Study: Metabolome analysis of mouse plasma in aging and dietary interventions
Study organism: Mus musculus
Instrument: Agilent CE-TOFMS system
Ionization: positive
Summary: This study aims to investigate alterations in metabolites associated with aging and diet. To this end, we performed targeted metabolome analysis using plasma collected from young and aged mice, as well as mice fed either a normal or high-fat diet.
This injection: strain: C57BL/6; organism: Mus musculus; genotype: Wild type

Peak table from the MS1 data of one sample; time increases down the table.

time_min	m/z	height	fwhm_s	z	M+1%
19.46	93.050	4.0e3	31	-	-
19.47	162.995	3.4e3	7	-	-
19.47	385.298	2.2e3	14	-	-
19.50	66.253	7.7e3	8	-	-
19.50	66.484	5.1e3	6	-	-
19.50	66.808	3.6e3	4	-	-
19.51	66.973	3.2e3	5	-	-
19.54	66.728	3.9e3	5	-	-
19.55	101.009	2.6e3	26	-	-
19.55	67.484	2.4e3	10	-	-
19.56	67.332	2.5e3	5	-	-
19.56	101.013	2.4e3	8	-	-
19.57	66.305	6.8e3	5	-	-
19.57	162.991	5.2e3	5	-	-
19.58	66.029	8.2e3	3	-	-
19.58	297.245	2.5e3	9	-	-
19.58	223.103	2.3e3	21	-	-
19.60	116.996	4.8e3	17	-	-
19.60	66.785	3.9e3	4	-	-
19.63	297.238	2.8e3	3	-	-
19.64	67.016	3.1e3	7	-	-
19.65	203.078	3.2e3	58	-	-
19.67	129.033	1.0e4	38	-	-
19.69	66.455	5.6e3	6	-	-
19.71	55.037	1.1e4	11	-	-
19.71	67.181	3.2e3	9	-	-
19.74	66.474	5.1e3	5	-	-
19.75	68.024	4.0e3	3	-	-
19.75	64.960	2.3e3	6	-	-
19.76	66.024	8.9e3	6	-	-
19.76	297.245	2.5e3	7	-	-
19.77	97.202	2.5e3	7	-	-
19.78	68.998	5.7e3	81	-	-
19.79	66.211	8.3e3	5	-	-
19.79	64.018	3.0e3	39	-	-
19.79	201.112	2.3e3	37	-	-
19.80	66.187	1.0e4	4	-	-
19.80	165.008	2.6e3	9	-	-
19.83	297.239	2.6e3	12	-	-
19.84	66.964	3.1e3	11	-	-
19.85	66.714	4.2e3	7	-	-
19.85	93.053	3.8e3	7	-	-
19.85	83.149	2.5e3	17	-	-
19.89	311.254	4.6e3	57	-	-
19.90	68.022	3.9e3	5	-	-
19.90	66.945	3.0e3	3	-	-
19.91	66.502	5.0e3	5	-	-
19.94	66.644	4.2e3	5	-	-
19.94	93.050	3.9e3	20	-	-
19.95	64.016	2.6e3	5	-	-
19.96	66.465	5.2e3	9	-	-
19.96	267.235	2.3e3	11	-	-
19.97	66.700	4.2e3	7	-	-
19.98	183.211	2.5e3	50	-	-
20.00	135.024	3.5e3	6	-	-
20.01	64.979	2.8e3	7	-	-
20.03	297.238	3.0e3	16	-	-
20.03	67.309	2.7e3	5	-	-
20.04	153.031	7.4e3	6	-	-
20.04	117.010	2.6e3	8	-	-
20.05	67.162	3.5e3	5	-	-
20.05	67.257	2.7e3	9	-	-
20.06	66.230	8.2e3	5	-	-
20.06	116.996	5.2e3	17	-	-
20.06	64.016	2.6e3	4	-	-
20.07	251.079	2.3e3	5	-	-
20.08	311.260	4.4e3	7	-	-
20.08	64.020	2.7e3	17	-	-
20.09	65.860	1.1e4	5	-	-
20.09	66.455	5.4e3	6	-	-
20.10	87.081	2.5e3	24	-	-
20.13	116.986	5.2e3	14	-	-
20.16	66.024	8.6e3	8	-	-
20.17	147.041	7.2e3	1023	-	-
20.18	129.029	1.0e4	15	-	-
20.18	183.215	2.3e3	7	-	-
20.19	66.587	4.6e3	7	-	-
20.23	66.804	3.8e3	5	-	-
20.23	67.299	2.6e3	4	-	-
20.25	68.017	4.0e3	10	-	-
20.27	413.323	3.5e3	39	-	-
20.29	55.037	9.9e3	12	-	-
20.29	251.073	2.8e3	14	-	-
20.31	385.298	2.5e3	7	-	-
20.35	219.054	5.1e3	165	-	-
20.36	64.015	2.9e3	13	-	-
20.36	67.361	2.5e3	5	-	-
20.37	66.230	8.1e3	10	-	-
20.38	297.245	2.6e3	20	-	-
20.39	68.998	5.2e3	29	-	-
20.41	276.120	9.1e3	7	1	13
20.41	487.358	2.9e3	87	-	-
20.43	116.996	5.1e3	7	-	-
20.43	162.995	4.3e3	33	-	-
20.48	65.996	8.9e3	9	-	-
20.50	116.986	4.5e3	4	-	-
20.51	66.319	6.7e3	6	-	-
20.54	66.272	7.7e3	3	-	-
20.54	67.304	2.8e3	7	-	-
20.54	67.408	2.4e3	5	-	-
